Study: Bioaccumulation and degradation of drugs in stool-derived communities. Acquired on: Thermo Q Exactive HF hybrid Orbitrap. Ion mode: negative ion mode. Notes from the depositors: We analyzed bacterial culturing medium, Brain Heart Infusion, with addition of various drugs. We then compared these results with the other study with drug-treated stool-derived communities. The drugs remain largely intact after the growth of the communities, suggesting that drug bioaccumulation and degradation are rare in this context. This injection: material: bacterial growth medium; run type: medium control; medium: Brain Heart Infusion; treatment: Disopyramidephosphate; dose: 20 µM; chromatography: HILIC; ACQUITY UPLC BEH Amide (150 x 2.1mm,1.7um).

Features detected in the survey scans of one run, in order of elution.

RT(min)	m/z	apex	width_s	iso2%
3.02	303.167	2.6e5	3	-
3.02	359.169	2.2e5	3	-
3.02	513.124	1.8e5	3	-
3.02	228.063	1.7e5	3	-
3.02	224.023	1.4e5	3	-
3.02	301.163	6.4e5	2	-
3.02	260.137	5.9e5	2	-
3.02	273.157	4.8e5	3	-
3.02	203.103	4.0e5	3	-
3.02	620.218	1.4e5	2	-
3.02	616.295	1.4e5	3	-
3.03	549.217	1.3e6	2	6
3.03	288.132	4.5e5	2	-
3.03	395.241	4.2e5	3	-
3.03	589.280	2.9e5	3	-
3.03	184.001	2.7e5	2	-
3.03	405.127	1.6e5	5	-
3.03	569.684	1.5e5	6	-
3.04	259.141	9.2e5	3	-
3.04	402.200	8.6e5	2	-
3.04	333.060	8.0e5	2	-
3.04	361.173	3.8e5	2	-
3.04	287.148	2.3e5	3	-
3.04	352.107	1.8e5	2	-
3.04	333.178	1.5e5	3	-
3.04	242.115	1.3e5	3	-
3.04	319.037	1.3e5	2	-
3.05	621.201	6.2e5	2	-
3.05	515.320	4.5e5	2	-
3.05	360.189	2.0e5	2	-
3.05	307.151	1.4e6	4	-
3.05	549.181	5.6e5	2	-
3.05	324.037	4.0e5	2	-
3.05	388.184	3.0e5	2	-
3.05	389.168	2.7e5	2	-
3.05	492.159	2.2e5	2	-
3.05	606.075	1.7e5	3	-
3.05	564.180	1.7e5	2	-
3.06	347.158	5.1e5	2	-
3.06	578.689	4.7e5	3	-
3.06	98.955	3.1e5	1	-
3.06	375.152	2.1e5	2	-
3.06	338.067	1.7e5	2	-
3.06	458.078	1.5e5	2	-
3.06	649.082	1.3e5	2	-
3.06	116.071	1.2e6	6	-
3.06	113.936	8.2e5	2	-
3.06	115.920	6.7e5	10	-
3.06	344.040	3.5e5	2	-
3.07	96.942	1.1e6	2	-
3.07	79.956	2.3e5	2	-
3.07	195.859	2.0e5	2	-
3.08	158.978	1.2e6	3	16
3.08	96.941	1.1e6	2	-
3.08	196.923	1.1e6	2	-
3.08	210.904	1.0e6	1	-
3.08	288.987	3.9e5	2	-
3.08	98.963	3.6e5	2	-
3.08	97.959	3.6e5	2	-
3.08	196.885	2.9e5	2	-
3.08	216.909	2.3e5	2	-
3.08	196.931	2.0e5	2	-
3.08	164.934	1.5e5	3	-
3.09	190.970	6.3e5	5	-
3.09	282.157	5.8e5	3	-
3.09	96.963	3.7e5	2	-
3.09	356.990	2.7e5	2	-
3.09	259.023	6.7e5	3	-
3.09	421.076	3.9e5	3	-
3.09	191.011	3.5e5	14	-
3.10	350.103	5.4e5	2	-
3.10	273.193	4.2e5	3	-
3.10	301.199	3.9e5	3	-
3.10	618.672	3.1e5	3	-
3.10	458.030	1.9e5	2	-
3.11	457.539	2.5e5	2	-
3.11	530.295	1.9e5	3	-
3.12	477.542	2.3e5	3	-
3.14	133.013	5.2e5	4	-
3.14	190.973	4.4e5	2	-
3.14	191.070	4.1e5	5	-
3.14	477.050	2.8e5	2	-
3.15	497.053	2.4e5	2	-
3.15	498.060	1.5e5	2	-
3.16	68.995	6.5e5	2	-
3.16	118.050	5.5e5	3	-
3.17	111.008	1.2e6	5	-
3.17	191.036	1.3e5	6	-
3.18	191.067	6.2e5	6	-
3.20	146.938	8.4e5	11	-
3.21	190.974	3.0e5	1	-
3.22	116.071	1.2e6	10	-
3.22	111.008	1.1e6	4	-
3.22	118.050	5.8e5	4	-
3.22	148.043	3.4e5	39	-
3.23	116.928	9.9e5	8	-
3.23	187.941	3.0e5	22	-
3.24	75.008	1.7e5	6	-
3.24	112.962	1.6e5	8	-
3.24	232.931	1.7e5	22	-
